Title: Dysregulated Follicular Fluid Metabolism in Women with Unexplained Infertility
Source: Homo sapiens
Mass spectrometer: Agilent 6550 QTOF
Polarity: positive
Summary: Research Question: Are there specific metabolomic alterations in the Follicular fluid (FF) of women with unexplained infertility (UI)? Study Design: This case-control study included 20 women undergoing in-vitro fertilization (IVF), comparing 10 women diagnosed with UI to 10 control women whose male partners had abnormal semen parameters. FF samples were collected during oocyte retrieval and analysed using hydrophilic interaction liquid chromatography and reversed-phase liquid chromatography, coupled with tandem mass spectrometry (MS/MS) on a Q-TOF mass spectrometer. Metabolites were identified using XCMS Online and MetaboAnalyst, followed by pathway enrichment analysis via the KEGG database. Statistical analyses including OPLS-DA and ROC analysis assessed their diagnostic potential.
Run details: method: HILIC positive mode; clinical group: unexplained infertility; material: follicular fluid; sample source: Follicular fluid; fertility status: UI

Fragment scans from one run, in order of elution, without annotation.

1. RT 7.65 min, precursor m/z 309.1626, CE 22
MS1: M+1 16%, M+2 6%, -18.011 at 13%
strong (>30%): 261.0856
medium (5-30%): 262.0874 157.1317
weak (<5%): 263.0819

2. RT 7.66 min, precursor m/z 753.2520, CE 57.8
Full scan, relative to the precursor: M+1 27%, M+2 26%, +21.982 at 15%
strong (>30%): 261.0860
medium (5-30%): 262.0889 283.0676
weak (<5%): 263.0837

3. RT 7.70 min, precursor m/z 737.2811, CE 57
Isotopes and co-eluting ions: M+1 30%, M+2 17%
strong (>30%): 261.0859
medium (5-30%): 239.1038 262.0898
weak (<5%): 261.1448

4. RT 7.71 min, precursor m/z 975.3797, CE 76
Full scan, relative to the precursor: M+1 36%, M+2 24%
strong (>30%): 261.0862
medium (5-30%): 262.0886
weak (<5%): 239.1037 263.0832

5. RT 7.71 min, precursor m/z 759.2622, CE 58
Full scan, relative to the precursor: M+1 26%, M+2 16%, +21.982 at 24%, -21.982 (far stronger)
strong (>30%): 261.0859
medium (5-30%): 283.0675 262.0879
weak (<5%): 263.0829

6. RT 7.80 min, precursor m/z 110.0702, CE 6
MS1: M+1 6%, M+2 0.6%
strong (>30%): 110.0705
weak (<5%): 102.0632

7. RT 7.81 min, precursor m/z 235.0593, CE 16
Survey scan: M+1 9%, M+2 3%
strong (>30%): 131.1169
medium (5-30%): 152.0361 112.0982 128.0926 143.1159 192.0537 132.1197
weak (<5%): 221.0927 164.0360

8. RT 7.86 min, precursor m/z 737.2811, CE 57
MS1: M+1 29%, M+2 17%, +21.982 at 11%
strong (>30%): 261.0852
medium (5-30%): 283.0669 262.0899 266.1003 143.0802 288.8567
weak (<5%): 430.7896 239.1034 164.9283 157.1322 424.9995 572.7162 170.1283

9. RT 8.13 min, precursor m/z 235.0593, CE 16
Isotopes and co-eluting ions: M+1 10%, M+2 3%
strong (>30%): 131.1163 235.0591
medium (5-30%): 152.0355 132.1199 102.0889 132.0627 112.0992 128.0937 143.1147 149.0675 156.0632 104.9776 124.0832 140.0679 119.0139 164.0341 120.0739 195.0752 192.0588 217.0545 130.9755 109.0264
weak (<5%): 228.0851 218.0459 111.0915 127.0358 159.0449 135.0077

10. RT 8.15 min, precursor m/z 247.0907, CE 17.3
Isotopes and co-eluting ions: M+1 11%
strong (>30%): 247.0896 241.0999 223.9740 240.1073 114.1270 100.0739 111.0518 115.0368 142.1567 157.0580 242.2808 216.0835 131.1157 102.0527 112.0970
medium (5-30%): 188.0894 132.1192 116.0664 234.0956 242.1247 202.0851 159.0455 186.0715 124.0864 108.0412 196.9632 194.0473 103.0191

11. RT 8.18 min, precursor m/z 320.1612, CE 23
strong (>30%): 302.1571
medium (5-30%): 284.1482 303.1608 170.1157 123.0794 144.0631
weak (<5%): 115.0365 320.1611 110.0710 176.0896 127.0368 158.1154 171.1172 140.0678 202.0986

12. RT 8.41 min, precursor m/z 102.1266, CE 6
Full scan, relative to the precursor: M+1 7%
strong (>30%): 102.1262
weak (<5%): 100.0816 100.1130 100.0188
